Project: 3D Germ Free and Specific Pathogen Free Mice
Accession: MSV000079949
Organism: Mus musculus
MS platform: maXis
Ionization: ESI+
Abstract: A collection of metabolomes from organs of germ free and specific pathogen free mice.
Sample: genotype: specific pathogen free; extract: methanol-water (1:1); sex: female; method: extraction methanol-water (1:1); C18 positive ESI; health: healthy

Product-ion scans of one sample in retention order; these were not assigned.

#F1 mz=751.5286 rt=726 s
751.528:100 469.268:10 266.070:8 203.133:7 570.571:7 255.162:7 185.123:7 690.502:7 742.121:7 131.041:7 133.106:7 491.854:7 684.529:7 749.559:7 354.251:7 387.169:7 591.017:6 747.504:6

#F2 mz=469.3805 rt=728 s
469.382:100 261.201:36 184.205:30 213.021:29 391.245:28 432.073:28 403.246:27 467.306:24 411.390:24 204.065:23 242.937:22 292.228:22 466.263:22 135.005:18 251.169:18 287.173:18 453.343:18 467.547:18

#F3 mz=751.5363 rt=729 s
751.534:100 748.501:16 495.289:14 469.283:10 371.253:10 498.297:10 387.121:8 747.477:8 87.053:8 229.151:8 174.157:8 704.874:8 173.151:8 219.099:8 409.261:7 197.074:7 297.109:7 247.201:7

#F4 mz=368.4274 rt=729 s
368.427:100 324.330:44 325.327:20 105.075:17 110.105:10 161.147:9 97.114:8 269.338:8 346.851:8 171.016:7 322.944:7 173.138:7 183.190:7 254.984:7 302.941:7 184.169:6 324.880:5 283.146:5

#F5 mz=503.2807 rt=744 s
503.283:100 399.237:37 119.095:27 107.975:24 501.478:23 333.239:22 245.115:20 472.882:20 132.992:19 296.148:19 501.337:19 287.142:18 157.121:18 386.275:17 458.276:17 199.025:16 278.913:16 216.920:16

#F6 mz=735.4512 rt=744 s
735.453:100 359.068:14 131.073:14 389.308:14 311.128:13 108.993:13 270.250:13 235.170:12 270.977:12 99.090:12 268.987:12 472.096:12 597.477:12 197.030:12 571.000:11 185.088:11 216.927:11 283.975:11

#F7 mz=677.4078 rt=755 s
677.403:100 675.425:31 341.197:17 148.990:16 313.165:16 663.466:15 391.009:15 269.986:14 373.240:14 222.284:13 424.134:13 95.095:13 242.284:12 306.093:12 499.330:12 535.374:12 56.055:12 289.140:12

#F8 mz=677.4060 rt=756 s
677.409:100 314.969:21 375.263:20 350.223:16 287.099:16 473.424:16 675.443:16 663.442:15 377.156:15 273.199:14 323.293:14 167.053:14 242.282:14 511.239:14 173.135:13 415.123:13 175.136:13 371.254:13

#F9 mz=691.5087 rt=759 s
691.510:100 579.384:36 158.968:30 689.498:20 307.150:17 580.378:17 279.045:16 383.151:15 689.450:15 141.062:14 647.838:14 443.140:13 226.956:13 182.985:13 115.088:12 133.088:12 495.211:12 449.250:12

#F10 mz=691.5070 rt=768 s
691.507:100 689.494:29 689.435:26 689.552:25 560.582:20 144.114:13 283.261:13 429.331:13 580.377:13 189.122:12 577.374:12 226.963:12 290.825:11 367.279:11 586.526:11 689.713:11 689.363:11 353.248:11

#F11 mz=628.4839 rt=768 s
560.495:100 561.499:64 562.504:16 291.238:14 216.975:12 394.257:11 403.235:11 325.317:10 399.420:10 322.163:10 486.516:10 625.930:10 463.389:10 478.143:10 502.955:10 237.106:9 301.176:9 150.934:9

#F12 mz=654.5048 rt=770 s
586.518:100 587.520:44 171.018:13 343.217:13 87.051:12 587.680:12 637.555:12 318.812:12 652.336:12 181.946:12 283.324:11 141.138:11 515.337:11 182.972:10 401.268:10 165.165:10 652.539:10 372.174:10

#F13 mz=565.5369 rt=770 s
262.253:100 263.257:20 280.265:19 250.257:12 264.266:7 282.281:6 251.251:4 528.508:4 310.312:4 547.531:4 546.524:4 261.786:4 157.835:3 380.255:3 95.097:3 134.948:3 196.214:3 548.531:3

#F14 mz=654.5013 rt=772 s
586.512:100 587.517:48 588.521:14 107.975:7 253.116:6 208.897:6 651.735:6 652.720:6 115.081:6 516.952:5 503.313:5 311.300:5 198.193:5 216.937:5 611.376:5 191.028:5 399.851:5 437.206:5

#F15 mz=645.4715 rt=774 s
586.511:100 587.516:33 588.510:12 475.317:10 79.068:9 135.004:9 177.119:8 297.277:8 643.560:8 87.047:8 585.451:8 463.782:8 80.955:7 242.276:7 313.195:7 369.178:7 561.532:7 611.884:7

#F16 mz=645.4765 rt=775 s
586.509:100 587.515:49 200.122:20 588.521:14 228.814:11 371.233:11 261.196:10 642.466:10 445.293:10 389.248:10 175.135:9 186.123:9 525.338:9 244.167:9 643.455:9 452.778:9 478.560:9 398.269:9

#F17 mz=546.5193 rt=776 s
262.253:100 263.256:26 280.263:24 250.253:14 135.118:8 93.076:7 264.266:6 82.074:5 281.210:5 262.306:5 95.089:5 88.082:5 114.957:4 445.070:4 124.131:4 111.128:4 281.268:4 96.090:4

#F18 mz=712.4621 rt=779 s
586.517:100 587.518:42 588.528:30 490.143:19 712.456:18 371.231:17 234.181:16 210.118:15 120.996:14 589.512:14 271.196:13 342.190:13 665.644:13 637.294:12 203.129:12 368.872:12 587.585:12 590.884:11

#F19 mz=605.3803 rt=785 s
537.392:100 538.393:53 603.410:30 540.393:16 539.395:13 538.292:13 537.483:13 515.253:12 369.221:12 537.043:12 283.264:10 203.069:10 329.096:10 218.923:9 338.360:8 556.279:8 180.949:7 185.889:7

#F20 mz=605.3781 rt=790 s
537.393:100 538.394:44 603.400:11 539.384:11 90.988:9 574.300:8 299.361:8 540.383:7 158.965:6 181.126:6 534.797:6 603.331:6 371.164:6 536.610:6 559.213:6 198.996:6 284.812:6 435.714:6

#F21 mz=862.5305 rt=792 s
862.526:100 721.514:89 819.485:72 722.513:68 226.951:59 164.012:54 723.525:39 700.535:28 860.516:24 361.278:24 86.104:24 487.241:22 701.536:22 816.500:22 820.495:21 185.080:20 187.154:20 120.971:20

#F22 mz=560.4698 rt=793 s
262.252:100 280.263:20 250.252:19 253.012:18 110.079:14 143.020:13 105.082:13 187.057:13 158.100:13 271.900:11 265.215:11 516.425:11 163.097:11 529.379:11 89.063:10 255.752:10 357.131:10 253.952:10

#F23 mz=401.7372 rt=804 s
367.193:100 369.197:31 299.841:19 210.970:18 79.063:18 223.911:18 242.132:17 332.902:16 222.068:16 278.906:15 324.673:15 251.012:15 296.298:15 201.162:14 209.081:14 154.951:14 139.990:14 169.066:14
